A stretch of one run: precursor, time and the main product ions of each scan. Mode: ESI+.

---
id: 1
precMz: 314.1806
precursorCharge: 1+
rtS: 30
peakList:
  297.1782: 528
  295.1650: 546
  213.1228: 752
  150.0915: 602
  147.0440: 862
  137.0592: 905
  116.0707: 751
  101.0596: 1000
  84.0809: 534
  70.0655: 892

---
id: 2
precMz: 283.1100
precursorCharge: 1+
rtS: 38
peakList:
  223.1429: 519
  183.1134: 1000
  141.0658: 712
  118.0720: 435
  101.0597: 964
  84.0808: 712
  83.0606: 653
  70.9256: 402
  70.0653: 576
  55.0547: 719

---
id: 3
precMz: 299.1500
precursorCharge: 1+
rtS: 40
peakList:
  299.1472: 1000
  114.0667: 33
  84.0812: 38

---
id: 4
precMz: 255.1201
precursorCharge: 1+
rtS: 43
peakList:
  255.1185: 1000
  237.1232: 56
  215.0570: 62
  101.0590: 34
  99.0355: 30
  84.0807: 48
  82.9295: 34
  70.0655: 34
  57.9012: 28
  52.8968: 36

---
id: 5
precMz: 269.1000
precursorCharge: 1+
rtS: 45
peakList:
  269.0990: 1000
  251.1395: 116
  246.1348: 80
  126.0447: 91
  122.1217: 90
  101.0599: 127
  84.0809: 71
  80.0499: 83
  70.0653: 79
  55.0460: 68

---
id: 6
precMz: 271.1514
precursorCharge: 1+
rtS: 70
peakList:
  271.1515: 1000
  213.1125: 74
  125.0594: 45
  84.9592: 44
  57.0138: 40

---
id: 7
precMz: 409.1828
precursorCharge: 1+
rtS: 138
peakList:
  409.1831: 1000
  323.8814: 6
  278.1606: 125
  195.7799: 6
  106.0287: 6

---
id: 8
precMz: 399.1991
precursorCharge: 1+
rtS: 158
peakList:
  399.1952: 1000
  381.1897: 163
  239.2828: 49
  95.0491: 52
  56.0282: 41

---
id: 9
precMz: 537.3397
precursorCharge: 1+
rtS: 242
peakList:
  537.3331: 1000
  421.2202: 89
  181.1219: 79
  155.1073: 95
  149.0958: 78
  127.1122: 77
  125.0961: 118
  107.0857: 94
  97.0646: 84
  71.0493: 88

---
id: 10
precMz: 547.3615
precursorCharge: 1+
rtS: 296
peakList:
  547.3649: 1000
  177.0550: 73
  161.0956: 69
  125.0960: 116
  123.0802: 68
  107.0856: 108
  99.0440: 79
  93.0698: 81
  83.0491: 78
  59.0494: 85

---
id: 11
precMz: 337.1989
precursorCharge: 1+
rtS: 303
peakList:
  337.1983: 1000
  319.1901: 110
  193.1224: 99
  135.0801: 94
  109.0645: 97
  99.0804: 92
  95.0854: 97
  93.0698: 95
  85.0651: 99
  81.0701: 113

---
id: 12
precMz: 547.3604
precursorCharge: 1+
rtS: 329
peakList:
  547.3658: 1000
  431.2776: 90
  147.1169: 85
  143.1068: 83
  125.0959: 134
  109.0648: 91
  107.0856: 113
  83.0491: 118
  81.0700: 104
  55.0547: 90

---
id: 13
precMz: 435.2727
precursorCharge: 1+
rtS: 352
peakList:
  435.2760: 1000
  163.1116: 99
  153.0906: 74
  151.1116: 90
  125.0962: 76
  99.0805: 79
  95.0852: 94
  93.0701: 108
  81.0702: 78
  79.0542: 75

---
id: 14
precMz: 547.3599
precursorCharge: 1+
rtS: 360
peakList:
  547.3668: 1000
  238.2926: 105
  133.1005: 112
  127.1119: 135
  125.0960: 169
  109.1013: 127
  107.0853: 103
  95.0853: 110
  95.0490: 98
  83.0855: 107

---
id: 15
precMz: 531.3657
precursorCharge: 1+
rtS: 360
peakList:
  531.3682: 1000
  163.1121: 75
  125.0961: 100
  125.0604: 97
  121.0999: 74
  109.1012: 112
  99.0439: 101
  95.0853: 135
  93.0703: 77
  71.0496: 73

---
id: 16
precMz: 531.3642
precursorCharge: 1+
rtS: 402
peakList:
  531.3682: 1000
  175.9745: 81
  125.0958: 151
  119.0856: 86
  111.0801: 94
  109.1010: 100
  97.1011: 159
  95.0858: 121
  93.0696: 107
  71.0858: 110

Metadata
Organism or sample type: Homo sapiens
Instrument: Q Exactive
This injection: method: C18 reverse phase, positive mode, Q Exactive; time: visit 2; treatment: sleep restriction/sleep loss; extract: ethanol-water (9:1); material: stool
Study: ONR Primary - Stool
